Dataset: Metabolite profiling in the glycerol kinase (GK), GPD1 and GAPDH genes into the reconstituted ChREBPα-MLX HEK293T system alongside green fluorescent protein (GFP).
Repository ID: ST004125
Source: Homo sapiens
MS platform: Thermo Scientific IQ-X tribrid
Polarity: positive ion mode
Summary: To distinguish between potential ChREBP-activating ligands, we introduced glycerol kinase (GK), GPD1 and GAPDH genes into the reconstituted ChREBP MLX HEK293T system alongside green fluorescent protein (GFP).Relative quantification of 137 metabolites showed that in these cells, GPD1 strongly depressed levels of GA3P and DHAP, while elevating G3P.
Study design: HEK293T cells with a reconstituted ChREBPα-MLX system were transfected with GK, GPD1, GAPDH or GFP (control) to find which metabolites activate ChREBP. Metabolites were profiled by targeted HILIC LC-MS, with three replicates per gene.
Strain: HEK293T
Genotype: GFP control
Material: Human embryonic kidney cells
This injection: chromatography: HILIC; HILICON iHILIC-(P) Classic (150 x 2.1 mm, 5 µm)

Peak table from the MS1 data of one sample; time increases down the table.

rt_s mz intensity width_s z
391 126.091 1.5e5 12 -
391 91.054 1.5e5 6 -
391 84.081 1.1e5 14 -
391 103.956 9.9e4 18 -
393 148.097 5.9e5 9 -
393 102.091 4.9e5 10 -
393 344.092 4.8e5 6 -
393 227.079 4.1e5 4 -
393 275.135 3.8e5 7 -
393 121.966 1.5e5 24 -
393 371.316 9.7e4 17 -
393 122.027 8.6e4 16 -
394 161.092 6.1e5 7 -
394 250.051 5.1e5 6 -
394 221.042 4.8e5 6 -
394 411.108 3.1e5 6 -
394 266.056 2.6e5 6 -
394 279.119 2.6e5 9 -
394 245.113 2.5e5 7 -
394 161.570 2.1e5 7 -
394 162.658 2.1e5 7 -
394 316.151 2.0e5 7 -
394 283.042 1.9e5 4 -
394 259.093 1.8e5 6 -
394 276.101 9.5e4 4 -
396 247.129 7.1e5 10 -
396 320.075 5.7e5 7 -
396 264.108 5.3e5 7 -
396 219.098 4.2e5 6 -
396 219.134 2.1e5 4 -
396 319.988 1.1e5 6 -
397 224.113 5.3e5 6 -
397 233.059 3.4e5 10 -
397 251.070 1.3e5 10 -
397 403.231 1.2e5 10 -
397 220.093 9.2e4 7 -
397 291.101 7.7e4 10 -
399 196.074 3.0e5 6 -
399 234.098 1.7e5 6 -
399 284.073 1.6e5 12 -
399 149.018 9.8e4 6 -
399 313.097 6.7e4 9 -
400 332.096 4.6e5 7 -
400 207.627 9.5e4 10 -
402 211.144 4.6e5 8 -
402 147.115 4.5e5 9 -
402 281.026 4.4e5 8 -
402 83.060 3.3e5 32 -
402 161.131 2.2e5 6 -
402 447.173 2.1e5 6 -
402 87.279 1.9e5 7 -
402 101.060 1.8e5 7 -
402 87.280 1.6e5 7 -
402 145.097 1.3e5 9 -
402 281.063 1.2e5 6 -
402 360.064 1.1e5 8 -
402 165.058 1.0e5 6 -
402 148.060 8.9e4 12 -
402 146.585 8.8e4 6 -
402 171.077 8.4e4 9 -
402 117.068 7.2e4 7 -
402 145.653 7.0e4 7 -
402 306.265 6.6e4 18 -
402 438.380 5.8e4 15 -
402 387.074 5.7e4 6 -
402 172.097 5.4e4 15 -
402 389.215 5.1e4 6 -
402 482.406 4.1e4 14 -
403 371.114 5.4e5 8 1
403 204.098 2.0e5 8 -
403 283.042 1.7e5 8 -
403 233.150 1.7e5 8 -
403 171.138 1.7e5 72 -
403 323.064 1.6e5 6 -
403 234.145 1.4e5 6 -
403 476.229 1.1e5 8 -
403 93.807 1.0e5 9 -
405 293.064 4.7e5 9 -
405 413.180 1.9e5 8 -
405 255.108 1.4e5 8 -
405 586.313 1.3e5 8 -
405 93.805 1.3e5 9 -
405 397.206 9.9e4 6 -
405 272.134 9.5e4 8 -
405 116.076 9.2e4 12 -
405 166.073 5.3e4 11 -
405 106.050 4.2e4 9 -
406 130.086 2.7e5 9 -
406 397.257 2.6e5 11 1
406 131.045 2.0e5 6 -
406 163.072 1.9e5 6 -
406 365.175 7.3e4 6 -
406 298.115 7.1e4 8 -
406 429.157 6.9e4 9 -
406 145.061 5.9e4 9 -
406 602.317 5.9e4 8 -
406 407.178 4.2e4 8 -
408 131.082 6.0e5 5 1
408 213.064 4.2e5 8 -
408 112.076 3.1e5 9 -
408 357.214 3.1e5 9 1
408 143.082 2.7e5 9 -
408 332.076 2.5e5 8 -
408 294.112 2.4e5 8 -
408 197.090 1.5e5 6 -
408 129.102 1.4e5 8 -
408 360.141 1.2e5 17 -
408 269.081 9.2e4 11 -
408 119.083 8.2e4 6 -
408 157.097 7.4e4 12 -
408 332.146 6.6e4 8 -
408 82.065 6.4e4 6 -
408 864.384 6.3e4 6 -
408 123.079 5.1e4 15 -
408 210.089 4.3e4 9 -
408 166.098 3.8e4 35 -
408 187.108 3.8e4 11 -
408 400.245 3.6e4 11 -
409 236.059 1.1e5 8 -
409 304.133 9.4e4 9 -
409 221.114 8.8e4 8 -
409 239.139 7.5e4 18 -
409 194.154 7.2e4 15 -
409 316.187 6.1e4 9 -
409 220.647 5.9e4 9 -
409 283.096 5.9e4 8 -
409 272.126 4.9e4 6 -
409 158.081 4.9e4 17 -
409 402.145 3.9e4 17 -
411 231.098 6.6e5 11 1
411 208.064 6.4e5 6 -
411 122.081 4.5e5 8 -
411 385.220 4.0e5 9 1
411 293.081 4.0e5 8 -
411 76.039 3.7e5 6 -
411 100.039 3.4e5 6 -
411 180.087 3.4e5 15 -
411 190.108 3.3e5 12 -
411 233.059 3.0e5 6 -
411 162.076 2.9e5 39 -
411 294.119 2.9e5 6 -
411 328.151 2.9e5 8 -
411 286.140 2.8e5 6 -
411 132.077 2.8e5 8 -
411 235.075 2.5e5 8 -
411 290.135 2.4e5 9 -
411 100.112 2.3e5 15 -
411 218.114 2.2e5 17 -
411 194.118 2.2e5 26 -
411 134.027 2.1e5 8 -
411 216.087 2.1e5 12 -
411 116.073 2.0e5 6 -
411 322.036 1.9e5 6 -
411 168.066 1.9e5 18 -
411 99.055 1.8e5 17 -
411 321.949 1.8e5 6 -
411 230.104 1.7e5 20 -
411 300.069 1.6e5 14 -
411 371.241 1.6e5 8 -
411 158.154 1.5e5 17 -
411 208.170 1.5e5 36 -
411 88.076 1.4e5 17 -
411 288.204 1.4e5 8 -
411 246.109 1.4e5 8 -
411 306.077 1.3e5 26 -
411 260.197 1.2e5 6 -
411 399.188 1.2e5 19 -
411 247.167 1.2e5 27 -
411 202.181 1.1e5 18 -
411 279.094 1.1e5 21 1
411 250.082 1.1e5 9 -
411 155.082 1.0e5 6 -
411 150.055 9.9e4 17 -
411 115.123 9.6e4 14 -
411 167.082 9.5e4 15 -
411 101.071 9.5e4 32 -
411 172.153 9.0e4 36 -
411 234.078 9.0e4 11 -
411 212.165 8.7e4 17 -
411 247.104 8.1e4 6 -
411 279.048 8.0e4 9 -
411 320.092 7.4e4 8 -
411 207.124 7.3e4 20 -
411 299.136 7.1e4 8 -
411 195.123 7.0e4 15 -
411 128.144 6.5e4 11 -
411 435.192 6.4e4 5 -
411 388.055 6.4e4 8 -
411 120.102 6.3e4 9 -
411 290.241 6.2e4 17 -
411 246.134 5.9e4 11 -
411 226.181 5.8e4 11 -
411 112.087 5.7e4 15 -
411 113.071 5.6e4 9 -
411 191.038 5.6e4 8 -
411 145.050 5.3e4 9 -
411 316.151 5.0e4 8 -
411 304.151 5.0e4 8 -
411 341.219 5.0e4 8 -
411 136.043 4.6e4 9 -
411 185.092 4.5e4 8 -
411 290.172 4.5e4 6 -
411 421.175 4.2e4 9 -
411 300.203 4.2e4 11 -
411 250.075 4.2e4 8 -
411 165.114 4.2e4 11 -
411 226.144 4.1e4 11 -
411 257.150 4.1e4 11 -
411 241.155 4.1e4 8 -
411 344.194 4.0e4 9 -
411 149.023 4.0e4 8 -
411 138.066 4.0e4 11 -
411 365.208 3.9e4 9 -
411 239.149 3.5e4 9 -
412 184.074 4.6e5 9 -
412 134.081 4.5e5 11 -
412 266.124 2.6e5 8 -
412 574.096 1.3e5 9 -
412 274.188 6.8e4 10 -
414 163.978 2.5e5 12 -
414 220.082 5.9e4 6 -
414 253.086 4.3e4 15 -
415 876.111 7.0e5 7 -
415 127.021 3.6e5 9 -
415 878.108 2.8e5 7 1
415 148.004 2.1e5 13 -
415 168.077 1.8e5 10 -
415 265.086 1.5e5 9 -
415 539.023 1.4e5 10 -
415 518.093 1.3e5 4 -
415 352.093 1.3e5 27 -
415 523.049 9.8e4 9 -
415 195.080 9.0e4 7 -
415 414.008 7.7e4 9 -
415 285.120 7.4e4 6 -
415 773.078 6.7e4 13 -
415 201.621 4.5e4 10 -
415 125.650 3.6e4 9 -
417 995.169 4.9e5 7 1
417 207.640 9.1e4 10 -
417 789.052 5.3e4 10 -
417 541.019 5.1e4 9 -
418 120.072 3.5e5 12 -
418 102.058 3.2e5 9 1
418 380.113 2.4e5 10 1
418 126.016 1.9e5 9 -
418 370.095 1.6e5 7 -
418 127.019 1.5e5 9 -
420 98.060 9.8e4 10 -
420 398.034 8.0e4 13 -
420 320.146 6.6e4 7 -
420 97.076 6.0e4 13 -
420 85.029 4.1e4 30 -
420 914.067 3.6e4 10 -
421 197.104 3.9e5 10 1
421 175.072 9.5e4 9 -
421 75.057 7.2e4 9 -
421 119.720 6.1e4 10 -
421 120.413 6.0e4 12 -
421 249.108 5.2e4 6 -
421 307.119 4.9e4 7 -
421 126.055 4.8e4 39 -
421 180.077 4.7e4 7 -
421 414.272 4.6e4 9 -
421 359.204 4.3e4 7 -
421 486.231 3.8e4 6 -
423 234.098 5.8e5 10 1
423 130.086 5.7e5 9 -
423 241.130 3.0e5 7 -
423 214.091 2.5e5 26 -
423 308.115 1.4e5 12 -
423 176.128 1.3e5 7 -
423 405.145 1.3e5 10 -
423 977.491 7.1e4 6 -
423 198.043 6.4e4 13 -
423 246.182 5.8e4 10 -
423 236.059 5.3e4 6 -
423 782.796 5.2e4 13 -
423 269.081 5.2e4 6 -
423 977.742 5.0e4 6 -
423 366.134 4.0e4 6 -
424 148.097 5.9e5 8 -
424 196.064 4.2e5 7 -
424 171.077 3.7e5 9 -
424 596.217 2.7e5 6 1
424 290.064 1.6e5 6 -
424 782.195 1.6e5 9 -
424 190.083 1.6e5 8 -
424 782.596 1.4e5 9 -
424 458.225 1.3e5 9 -
424 782.395 1.3e5 9 -
424 382.173 1.2e5 9 -
424 428.262 9.3e4 9 -
424 274.090 9.1e4 5 -
424 179.038 7.8e4 6 -
424 781.994 7.5e4 13 -
424 389.240 5.7e4 15 -
424 222.098 5.6e4 15 -
424 384.151 5.4e4 12 -
424 407.134 4.8e4 8 -
424 281.081 4.6e4 6 -
424 173.056 4.5e4 9 -
424 502.276 4.0e4 9 -
426 193.064 6.0e5 8 -
426 258.110 4.9e5 6 1
426 219.027 4.0e5 9 -
426 342.167 2.8e5 12 1
426 249.037 2.7e5 6 -
426 422.107 2.4e5 9 -
426 233.063 2.1e5 6 -
426 276.119 2.1e5 8 -
426 346.162 1.3e5 9 -
426 189.100 1.1e5 10 -
426 228.038 1.1e5 6 -
426 359.230 1.1e5 8 -
426 406.133 9.7e4 8 -
426 341.219 8.7e4 12 -
426 344.148 8.3e4 6 -
426 198.088 7.4e4 10 -
426 146.093 6.4e4 6 -
426 290.172 5.5e4 11 -
426 247.129 5.5e4 8 -
426 229.097 4.8e4 14 -
426 102.091 4.7e4 9 -
426 310.107 4.4e4 13 -
426 300.120 4.1e4 11 -
426 163.116 4.0e4 12 -
426 279.048 4.0e4 6 -
426 260.186 3.9e4 18 -
426 155.082 3.9e4 12 -
426 186.076 3.9e4 32 -
426 97.029 3.8e4 11 -
427 129.066 5.7e5 8 -
427 206.049 3.5e5 8 -
427 173.092 3.3e5 19 1
427 368.157 3.1e5 14 1
427 234.077 3.0e5 9 -
427 88.112 2.7e5 17 -
427 203.053 2.4e5 9 -
427 400.256 2.2e5 9 1
427 230.122 1.6e5 14 -
427 157.097 1.2e5 9 -
427 209.069 1.1e5 9 -
427 302.135 1.1e5 9 -
427 174.088 1.0e5 9 -
427 101.060 8.4e4 6 -
427 378.152 4.3e4 6 -
427 169.097 4.2e4 14 -
427 277.095 4.1e4 9 -
427 360.141 3.8e4 6 -
429 291.119 6.5e5 9 1
429 389.215 4.4e5 9 1
429 266.056 2.9e5 9 -
429 124.087 1.9e5 18 -
429 288.167 1.8e5 8 -
429 273.109 1.7e5 9 -
429 218.114 1.7e5 14 -
429 351.070 1.7e5 8 -
429 346.048 1.5e5 9 -
429 261.156 1.2e5 8 -
429 239.070 1.1e5 9 -
429 228.113 1.0e5 13 -
429 539.331 1.0e5 8 1
429 270.169 9.9e4 9 -
429 407.077 8.8e4 8 -
429 260.125 8.7e4 8 -
429 228.110 8.7e4 16 -
429 239.139 8.3e4 14 -
429 306.077 7.6e4 9 -
429 369.225 6.9e4 15 -
429 398.240 6.6e4 12 -
429 330.074 6.2e4 9 -
429 273.054 6.1e4 8 -
429 328.037 5.6e4 6 -
429 226.181 5.6e4 17 -
429 276.156 5.2e4 8 -
429 122.081 4.9e4 8 -
429 214.635 4.8e4 6 -
429 316.151 4.7e4 9 -
429 244.166 4.6e4 6 -
429 299.101 3.8e4 11 -
429 421.175 3.7e4 9 -
429 228.627 3.5e4 9 -
430 290.081 5.5e5 8 1
430 177.069 4.9e5 8 -
430 313.115 3.6e5 8 -
430 148.043 3.0e5 8 -
430 180.087 2.7e5 14 -
430 199.624 1.6e5 12 2
430 100.112 1.5e5 14 -
430 168.066 1.2e5 15 -
430 310.036 1.2e5 8 -
430 294.062 9.6e4 6 -
430 322.107 9.3e4 9 -
430 385.173 9.2e4 11 -
430 513.127 7.9e4 6 -
430 304.151 7.8e4 8 -
430 204.087 7.7e4 18 -
430 203.103 7.5e4 8 -
430 265.086 6.7e4 6 -
